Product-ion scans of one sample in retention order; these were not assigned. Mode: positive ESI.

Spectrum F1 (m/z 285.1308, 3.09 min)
118.943,20%
119.078,23%
135.083,15%
138.111,10%
159.065,16%
180.034,14%
186.995,11%
200.070,20%
207.012,22%
209.189,16%
215.120,18%
219.211,15%
220.953,19%
241.022,11%
243.230,3%
261.235,16%
266.177,9%
275.033,20%
279.876,7%
283.104,22%
283.131,16%
285.131,100%

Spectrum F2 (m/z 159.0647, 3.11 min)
96.868,10%
98.974,6%
114.887,4%
115.979,12%
117.049,13%
118.947,13%
125.977,14%
141.960,12%
159.065,100%

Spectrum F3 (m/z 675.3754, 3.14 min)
131.049,44%
133.094,46%
151.038,42%
162.076,48%
305.151,44%
340.168,45%
380.284,60%
391.192,43%
499.214,48%
521.269,54%
560.760,46%
618.837,42%
621.806,42%
642.674,69%
648.769,70%
658.268,42%
659.340,48%
663.599,57%
667.347,54%
672.148,55%
672.691,46%
675.379,100%

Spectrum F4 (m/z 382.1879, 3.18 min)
115.085,5%
120.079,5%
123.032,5%
129.053,6%
137.075,6%
193.116,4%
203.060,5%
208.096,5%
219.105,6%
230.117,7%
241.065,5%
252.132,5%
253.127,5%
258.818,6%
263.153,5%
273.299,5%
297.125,4%
315.169,5%
349.193,5%
367.275,5%
379.671,5%
382.188,100%

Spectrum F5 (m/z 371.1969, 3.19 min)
95.061,36%
119.088,39%
133.095,36%
133.112,36%
135.046,34%
146.075,34%
160.133,46%
199.089,39%
208.103,100%
219.130,35%
230.175,38%
241.176,36%
243.120,35%
252.121,52%
261.125,34%
274.177,38%
287.135,46%
313.148,41%
315.074,35%
340.671,39%
346.018,38%
371.199,62%

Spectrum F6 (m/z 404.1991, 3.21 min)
74.879,7%
91.052,7%
131.140,9%
133.085,7%
145.057,8%
159.090,8%
174.078,7%
177.111,8%
186.119,8%
187.063,7%
188.041,7%
215.070,10%
231.054,7%
241.065,8%
244.153,9%
279.164,7%
283.816,8%
309.062,9%
349.182,10%
351.191,7%
393.200,10%
404.200,100%

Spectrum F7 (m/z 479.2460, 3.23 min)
107.042,11%
126.134,9%
173.123,7%
219.111,8%
227.054,7%
263.125,13%
307.144,7%
310.687,7%
326.171,10%
353.197,7%
385.221,8%
386.156,9%
410.257,8%
426.343,8%
447.227,7%
448.229,8%
448.743,9%
456.211,8%
476.234,9%
476.749,8%
477.244,13%
479.244,100%

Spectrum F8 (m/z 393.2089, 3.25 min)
99.043,67%
111.049,38%
125.090,38%
164.079,40%
167.065,33%
170.060,34%
196.098,40%
211.093,33%
227.178,34%
230.116,100%
261.160,35%
274.136,74%
278.978,33%
279.159,41%
288.168,37%
296.153,39%
309.150,44%
331.176,38%
337.973,34%
361.175,44%
391.186,47%
393.213,98%

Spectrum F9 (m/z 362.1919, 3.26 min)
163.068,15%
171.076,11%
199.100,22%
201.120,16%
219.100,11%
221.125,17%
241.065,13%
245.152,14%
253.097,14%
294.176,12%
295.197,17%
305.159,15%
307.189,12%
316.177,11%
324.219,12%
344.163,11%
359.181,11%
360.181,20%
360.241,17%
360.336,15%
360.691,17%
362.192,100%

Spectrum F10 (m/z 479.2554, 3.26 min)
125.921,17%
130.997,14%
165.067,14%
188.072,15%
199.123,14%
209.051,17%
219.123,19%
227.120,15%
234.123,18%
250.142,19%
270.134,14%
276.203,15%
284.128,14%
331.183,14%
358.171,16%
362.193,21%
409.737,19%
445.734,19%
454.886,16%
477.258,18%
477.571,19%
479.252,100%

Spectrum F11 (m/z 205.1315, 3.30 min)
128.880,15%
143.909,17%
169.054,18%
178.118,25%
179.124,18%
201.924,3%
205.132,100%

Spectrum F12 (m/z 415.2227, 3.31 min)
101.138,31%
133.086,45%
144.083,27%
189.137,28%
196.105,35%
208.105,39%
231.193,29%
264.151,32%
274.139,100%
296.148,29%
309.076,29%
326.175,29%
340.193,32%
342.101,26%
347.174,28%
355.985,30%
362.701,26%
375.203,41%
381.683,28%
384.706,27%
391.196,35%
402.801,36%

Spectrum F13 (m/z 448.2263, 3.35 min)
155.081,5%
164.850,4%
182.115,4%
194.119,5%
205.977,5%
242.173,4%
244.106,4%
253.132,5%
265.168,4%
274.136,5%
281.187,4%
298.218,6%
305.180,6%
309.191,4%
362.129,4%
405.113,4%
410.334,4%
427.721,4%
430.215,5%
437.232,5%
439.191,4%
448.228,100%

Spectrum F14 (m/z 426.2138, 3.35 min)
122.063,21%
133.092,15%
147.065,13%
187.153,15%
219.132,14%
221.137,17%
230.117,18%
236.091,16%
241.136,14%
263.124,20%
263.153,16%
283.186,15%
285.170,20%
306.893,20%
307.678,14%
309.189,13%
371.245,17%
391.207,16%
395.991,14%
400.875,18%
413.246,18%
426.215,100%

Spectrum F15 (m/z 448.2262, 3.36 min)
120.079,3%
133.085,3%
166.086,2%
177.107,3%
196.104,2%
230.114,2%
253.134,2%
270.146,2%
274.132,2%
298.204,2%
318.166,2%
346.163,2%
400.882,2%
435.218,2%
436.749,2%
437.235,3%
437.733,6%
442.207,2%
445.217,4%
445.751,2%
446.232,2%
448.227,100%

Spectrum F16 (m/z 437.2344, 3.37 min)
131.072,53%
133.086,100%
174.086,58%
188.110,62%
211.116,71%
218.119,53%
230.110,59%
240.151,56%
243.121,67%
248.165,77%
251.099,62%
259.184,66%
260.149,53%
274.142,75%
318.166,57%
384.706,73%
385.858,63%
391.213,59%
412.180,59%
413.856,68%
415.895,72%
434.423,59%

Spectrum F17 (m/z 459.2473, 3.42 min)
187.090,51%
195.079,50%
230.116,59%
233.873,53%
252.129,48%
253.090,48%
287.162,49%
313.821,67%
318.670,48%
323.868,49%
339.170,50%
349.179,45%
415.216,58%
419.222,50%
420.870,55%
426.212,52%
428.178,51%
434.693,45%
436.211,49%
443.719,63%
456.939,49%
459.247,100%

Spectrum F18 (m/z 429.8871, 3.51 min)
110.072,3%
185.084,3%
209.051,3%
219.123,3%
239.024,3%
239.088,3%
241.062,3%
252.132,3%
262.156,4%
269.797,4%
273.102,3%
303.146,3%
370.114,3%
382.702,3%
393.215,3%
410.494,5%
413.286,3%
423.963,3%
425.977,3%
427.883,16%
428.219,8%
429.888,100%

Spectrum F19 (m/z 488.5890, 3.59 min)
151.807,8%
159.090,15%
183.093,7%
245.180,7%
269.806,8%
310.154,7%
326.239,10%
345.097,7%
377.197,7%
388.161,8%
437.225,11%
441.207,8%
457.198,8%
460.284,8%
470.244,9%
476.879,10%
485.901,8%
486.274,7%
486.585,13%
486.735,8%
486.905,14%
488.589,100%

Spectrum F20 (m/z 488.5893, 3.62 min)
111.041,4%
133.083,6%
149.078,3%
157.085,3%
173.079,4%
175.098,3%
183.145,4%
233.064,4%
296.148,4%
338.961,4%
353.156,4%
425.246,4%
431.214,4%
481.251,4%
485.804,4%
486.588,9%
486.766,4%
486.916,4%
486.951,4%
488.590,100%

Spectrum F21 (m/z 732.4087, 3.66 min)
133.089,28%
157.088,18%
175.101,24%
177.113,24%
189.058,16%
212.144,17%
305.155,18%
317.158,17%
393.217,33%
476.923,18%
481.265,16%
525.290,21%
546.668,16%
566.846,19%
682.247,16%
714.380,24%
721.429,36%
721.916,17%
724.384,22%
728.394,22%
729.931,40%
732.411,100%

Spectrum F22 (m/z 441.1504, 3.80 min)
154.091,46%
194.790,26%
199.131,45%
211.113,30%
222.029,49%
234.187,29%
263.133,34%
277.216,25%
324.907,17%
381.220,33%
399.134,26%
399.273,37%
400.256,43%
422.276,39%
427.211,25%
437.902,58%
439.149,25%
439.194,48%
439.226,29%
439.270,42%
441.149,100%

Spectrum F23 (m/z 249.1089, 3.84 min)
114.989,16%
115.149,11%
136.056,37%
145.102,31%
149.981,42%
189.096,10%
202.026,30%
206.048,21%
215.021,34%
229.239,14%
230.220,21%
247.235,24%
249.112,100%

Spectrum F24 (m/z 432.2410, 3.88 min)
94.064,27%
113.015,38%
139.117,23%
151.043,30%
156.107,27%
170.101,22%
173.118,25%
181.061,27%
223.089,26%
252.147,25%
256.097,25%
260.126,31%
263.130,29%
295.142,22%
304.110,28%
322.218,23%
342.237,33%
363.243,24%
414.241,28%
417.199,23%
429.303,24%
432.241,100%

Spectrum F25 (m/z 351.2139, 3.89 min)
221.072,11%
261.998,19%
280.126,14%
298.104,18%
327.171,15%
334.240,12%
336.177,17%
339.192,14%
348.154,7%
349.165,16%
349.201,17%
349.250,16%
349.280,14%
351.217,100%

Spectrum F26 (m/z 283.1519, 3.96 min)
143.093,24%
149.095,26%
149.901,26%
173.126,15%
175.117,18%
185.141,15%
189.127,25%
199.078,26%
209.875,15%
210.189,17%
216.931,16%
220.161,21%
220.755,19%
223.142,17%
236.171,18%
242.105,23%
253.132,19%
267.139,23%
268.223,23%
281.139,24%
281.177,20%
283.152,100%

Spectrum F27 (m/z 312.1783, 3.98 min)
95.966,25%
110.074,25%
112.088,25%
117.066,31%
123.081,25%
128.111,22%
130.073,25%
177.132,25%
198.107,34%
201.132,53%
209.152,29%
219.138,64%
220.936,28%
247.129,24%
255.118,28%
255.903,25%
266.177,22%
271.243,24%
277.159,29%
281.133,32%
294.173,100%
312.181,59%

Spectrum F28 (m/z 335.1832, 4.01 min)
152.018,46%
172.038,23%
193.122,33%
200.067,41%
205.110,20%
225.109,100%
233.089,22%
233.110,27%
239.147,24%
247.123,26%
255.213,27%
276.163,41%
279.191,31%
299.191,11%
319.196,33%
323.735,39%
333.147,29%
333.204,18%
335.187,54%

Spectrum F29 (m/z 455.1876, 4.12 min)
96.100,11%
143.086,13%
258.988,11%
265.132,14%
281.179,18%
297.156,9%
301.702,11%
302.107,12%
317.789,11%
321.047,10%
389.220,9%
404.900,10%
410.272,10%
417.248,26%
425.139,15%
430.144,16%
440.308,11%
443.165,9%
453.200,10%
453.282,10%
453.325,11%
455.189,100%

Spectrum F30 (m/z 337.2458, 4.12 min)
134.064,15%
145.100,9%
197.086,25%
209.186,24%
219.102,27%
234.177,20%
266.063,36%
277.172,25%
278.220,16%
291.158,14%
293.189,20%
313.109,23%
314.929,24%
318.247,10%
320.659,30%
321.144,13%
334.225,10%
335.188,17%
335.215,15%
337.245,100%

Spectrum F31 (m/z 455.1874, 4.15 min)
108.081,10%
110.842,12%
225.153,13%
253.100,14%
291.026,13%
311.052,10%
332.270,10%
332.938,21%
349.180,10%
354.230,17%
384.999,11%
387.224,11%
394.159,12%
430.970,11%
437.265,10%
438.077,15%
449.443,10%
453.027,11%
453.218,17%
453.268,10%
453.316,10%
455.184,100%

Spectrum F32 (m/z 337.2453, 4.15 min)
114.022,50%
148.893,31%
177.044,42%
193.130,42%
194.224,25%
206.180,40%
217.139,46%
234.184,36%
241.161,42%
249.138,40%
279.207,36%
279.267,34%
288.336,41%
300.883,44%
303.163,35%
317.172,43%
318.256,33%
326.811,52%
335.164,42%
335.189,30%
335.213,66%
337.247,100%

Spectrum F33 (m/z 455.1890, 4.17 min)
123.136,14%
142.938,13%
156.072,14%
195.029,12%
219.070,17%
236.171,14%
251.124,11%
275.085,12%
310.235,11%
344.214,19%
363.243,14%
368.145,12%
369.203,11%
379.233,12%
382.846,19%
395.255,14%
413.152,11%
436.966,10%
452.299,17%
452.379,14%
453.211,43%
455.182,100%

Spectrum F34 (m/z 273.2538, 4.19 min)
96.069,12%
127.906,15%
137.133,16%
146.988,14%
152.856,15%
155.061,17%
178.047,16%
181.058,13%
183.091,23%
191.989,10%
212.109,10%
212.200,100%
213.205,26%
214.207,14%
214.866,10%
226.212,13%
232.017,15%
232.921,15%
252.783,26%
253.214,15%
271.148,19%
273.254,93%

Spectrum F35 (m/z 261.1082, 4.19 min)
124.054,3%
135.048,31%
151.077,24%
153.080,18%
178.169,16%
198.180,10%
198.962,24%
199.148,27%
222.073,14%
259.118,25%
261.112,100%

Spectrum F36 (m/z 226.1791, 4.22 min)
91.056,49%
108.997,80%
109.938,66%
115.960,56%
115.994,59%
124.849,67%
143.961,79%
158.869,66%
159.092,100%
163.152,84%
185.103,49%
186.957,66%
192.942,43%
198.186,59%
200.191,87%
201.043,56%
207.987,98%
208.167,74%
210.166,59%
211.136,67%
215.059,71%
226.182,59%

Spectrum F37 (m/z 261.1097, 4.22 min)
106.052,14%
124.017,15%
149.059,13%
151.114,11%
152.038,18%
186.090,16%
192.180,14%
198.113,17%
222.780,12%
225.067,9%
238.099,17%
243.948,11%
244.063,5%
244.859,2%
245.093,11%
245.160,30%
252.113,17%
259.120,19%
259.155,15%
259.200,9%
261.110,100%

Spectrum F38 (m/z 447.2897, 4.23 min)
128.952,19%
131.081,18%
135.041,18%
174.120,15%
177.095,16%
227.123,17%
245.130,17%
265.145,16%
277.212,19%
285.179,17%
287.999,19%
288.164,18%
301.184,16%
319.182,16%
387.232,17%
393.279,17%
399.146,18%
408.256,17%
445.196,17%
445.266,18%
445.377,17%
447.295,100%

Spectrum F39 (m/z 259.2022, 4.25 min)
137.100,59%
151.819,80%
156.951,53%
169.039,75%
185.046,42%
196.793,15%
198.141,10%
198.188,75%
218.923,100%
257.131,41%
257.255,71%
259.199,66%

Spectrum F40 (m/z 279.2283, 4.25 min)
137.054,79%
140.114,62%
155.109,100%
175.111,74%
179.956,77%
191.141,72%
203.000,10%
227.183,61%
231.106,95%
233.183,85%
241.155,61%
243.177,57%
246.050,46%
253.959,61%
257.048,44%
277.132,59%
277.169,56%
279.227,54%

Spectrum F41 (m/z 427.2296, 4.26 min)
141.105,9%
191.001,6%
233.174,9%
235.169,8%
247.959,7%
287.101,7%
311.091,8%
366.219,7%
371.241,6%
392.238,6%
393.238,11%
403.181,7%
408.143,6%
408.260,7%
408.336,6%
411.250,9%
412.316,8%
416.135,7%
424.254,6%
425.239,6%
425.294,16%
427.233,100%

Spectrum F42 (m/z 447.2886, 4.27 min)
119.082,11%
165.093,13%
184.911,14%
190.094,15%
207.102,31%
207.210,18%
225.826,19%
242.123,13%
253.021,16%
256.742,11%
318.166,16%
327.233,22%
358.992,11%
382.255,15%
388.251,13%
391.198,20%
410.156,12%
413.290,13%
445.167,12%
445.208,17%
445.254,52%
447.291,100%

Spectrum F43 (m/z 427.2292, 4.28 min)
107.112,7%
123.057,10%
156.094,8%
205.033,9%
207.139,8%
235.160,7%
243.069,7%
267.113,7%
304.159,7%
319.164,7%
383.221,7%
384.156,9%
388.220,7%
389.068,9%
397.367,9%
408.771,9%
409.339,8%
424.828,7%
425.255,19%
425.268,14%
425.316,7%
427.232,100%

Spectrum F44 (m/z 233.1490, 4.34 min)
101.938,80%
122.056,88%
123.081,80%
133.023,56%
155.049,49%
165.131,90%
209.019,51%
211.108,100%
214.004,36%
217.204,47%
231.133,22%

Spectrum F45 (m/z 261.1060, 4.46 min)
110.976,17%
123.088,19%
153.990,11%
195.900,14%
231.069,22%
233.076,9%
254.092,4%
255.089,12%
259.135,17%
261.108,100%

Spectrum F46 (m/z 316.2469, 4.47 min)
149.061,15%
173.097,14%
192.972,4%
241.173,17%
247.893,6%
256.231,8%
257.171,22%
258.969,3%
296.262,11%
299.229,7%
301.222,13%
301.993,4%
314.216,10%
316.250,100%

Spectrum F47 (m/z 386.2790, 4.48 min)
123.083,32%
133.055,26%
157.098,35%
159.115,24%
182.093,29%
198.146,22%
199.075,23%
201.136,40%
214.172,19%
226.092,17%
233.146,36%
262.108,28%
284.252,21%
299.301,16%
303.187,25%
330.919,21%
345.153,20%
349.240,20%
358.144,17%
384.253,23%
384.285,27%
386.281,100%

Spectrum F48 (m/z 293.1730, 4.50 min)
116.074,50%
148.062,50%
157.118,36%
165.087,39%
165.128,44%
168.114,51%
183.099,38%
213.189,36%
221.122,35%
229.152,38%
233.122,44%
235.136,68%
236.131,36%
251.099,48%
258.111,53%
264.096,42%
273.132,48%
287.195,46%
290.891,40%
291.152,40%
291.192,72%
293.174,100%

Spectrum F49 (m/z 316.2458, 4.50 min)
149.062,93%
156.991,95%
161.810,79%
250.970,88%
256.219,40%
257.188,95%
259.027,98%
270.205,98%
271.004,69%
277.222,45%
278.254,100%
282.279,88%
299.205,76%
309.373,14%

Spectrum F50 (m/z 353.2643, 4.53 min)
109.070,43%
144.102,17%
151.114,41%
194.996,40%
235.016,45%
257.118,32%
264.109,32%
265.149,32%
266.135,22%
277.212,9%
288.820,21%
289.165,29%
293.180,32%
305.180,24%
309.212,32%
319.224,23%
320.200,32%
336.248,26%
337.223,19%
348.251,33%
351.223,100%
351.266,22%

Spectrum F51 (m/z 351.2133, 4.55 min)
101.062,10%
105.069,8%
107.969,7%
214.065,8%
215.839,18%
260.769,11%
291.203,10%
300.235,12%
309.727,8%
314.890,14%
331.219,14%
335.224,12%
336.248,7%
340.050,4%
349.124,9%
349.195,23%
351.213,100%

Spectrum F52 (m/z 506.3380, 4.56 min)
164.919,32%
251.188,35%
267.162,32%
280.166,36%
281.183,29%
306.161,31%
346.185,38%
356.917,42%
369.131,53%
397.093,38%
426.314,32%
428.351,34%
440.021,33%
444.281,36%
449.241,32%
458.322,28%
460.750,34%
462.037,30%
498.774,62%
503.604,43%
504.721,52%
506.336,100%

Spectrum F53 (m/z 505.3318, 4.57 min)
109.099,14%
119.049,13%
157.066,15%
201.110,14%
207.113,19%
249.076,18%
250.173,13%
261.068,11%
270.039,13%
329.183,13%
349.206,11%
364.686,12%
395.204,15%
421.830,12%
435.179,11%
442.295,15%
457.134,11%
473.370,15%
497.774,13%
502.292,15%
503.302,16%
505.333,100%

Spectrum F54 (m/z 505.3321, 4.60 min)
128.954,8%
142.010,8%
167.075,11%
239.070,12%
250.184,14%
268.181,9%
277.192,13%
281.136,10%
314.092,8%
317.101,9%
317.140,8%
381.928,10%
401.232,8%
412.275,13%
427.285,10%
434.747,15%
456.977,8%
461.203,11%
465.693,8%
494.286,8%
503.282,9%
505.333,100%

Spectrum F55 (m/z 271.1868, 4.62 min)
81.109,4%
89.105,6%
115.072,6%
139.822,6%
158.155,5%
186.853,4%
193.196,5%
196.093,4%
207.173,5%
215.175,5%
229.210,6%
233.189,5%
233.228,5%
235.169,5%
246.010,3%
247.223,5%
251.241,4%
253.277,5%
255.197,4%
267.103,6%
269.199,6%
271.188,100%

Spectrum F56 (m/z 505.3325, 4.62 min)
155.952,16%
186.095,17%
220.117,12%
251.125,15%
261.097,11%
263.124,14%
277.129,11%
287.087,12%
313.187,15%
352.150,12%
355.167,12%
371.252,11%
401.260,14%
406.336,13%
419.210,13%
435.149,16%
447.281,12%
463.111,12%
464.354,12%
486.296,13%
503.215,14%
505.337,100%

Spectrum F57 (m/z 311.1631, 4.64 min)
151.107,13%
152.116,15%
160.913,12%
171.035,11%
189.107,12%
199.137,12%
212.167,11%
220.079,13%
241.078,15%
251.200,20%
260.232,13%
264.239,13%
270.130,15%
276.222,13%
277.206,13%
278.241,14%
293.186,11%
293.231,14%
294.988,12%
309.136,16%
309.214,12%
311.163,100%

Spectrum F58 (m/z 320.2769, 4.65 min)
115.053,41%
151.192,6%
190.058,39%
217.118,41%
220.082,47%
232.202,38%
233.104,32%
241.115,44%
270.235,42%
273.178,20%
284.255,38%
291.148,20%
302.260,100%
302.294,43%
318.176,28%
320.280,74%

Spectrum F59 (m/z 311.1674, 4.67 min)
112.968,27%
115.053,30%
173.131,28%
189.121,33%
195.174,26%
199.125,28%
213.171,26%
230.208,27%
237.163,33%
238.215,30%
269.125,30%
269.182,30%
270.126,100%
271.133,44%
273.097,32%
278.252,48%
278.280,27%
294.172,28%
295.233,31%
296.237,39%
309.195,61%
311.165,84%

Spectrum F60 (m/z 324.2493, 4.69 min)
105.068,10%
107.085,13%
122.058,9%
226.149,10%
227.987,12%
232.861,13%
237.126,10%
238.234,13%
241.984,12%
259.206,10%
266.277,10%
268.181,9%
274.103,11%
279.101,8%
286.279,13%
288.201,12%
293.207,11%
296.148,16%
305.239,16%
318.851,10%
322.200,22%
324.249,100%

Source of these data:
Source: Homo sapiens
Acquired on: maXis
Preparation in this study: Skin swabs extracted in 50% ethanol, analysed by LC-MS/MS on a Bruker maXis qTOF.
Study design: Skin swab samples were collected from 17 facial spots of one volunteer every day for 10 days to map the skin surface chemistry over time. Beauty products used by the subject were also analysed to relate skin molecules to product exposure.
This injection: material: facial skin swab; time: day 6
Data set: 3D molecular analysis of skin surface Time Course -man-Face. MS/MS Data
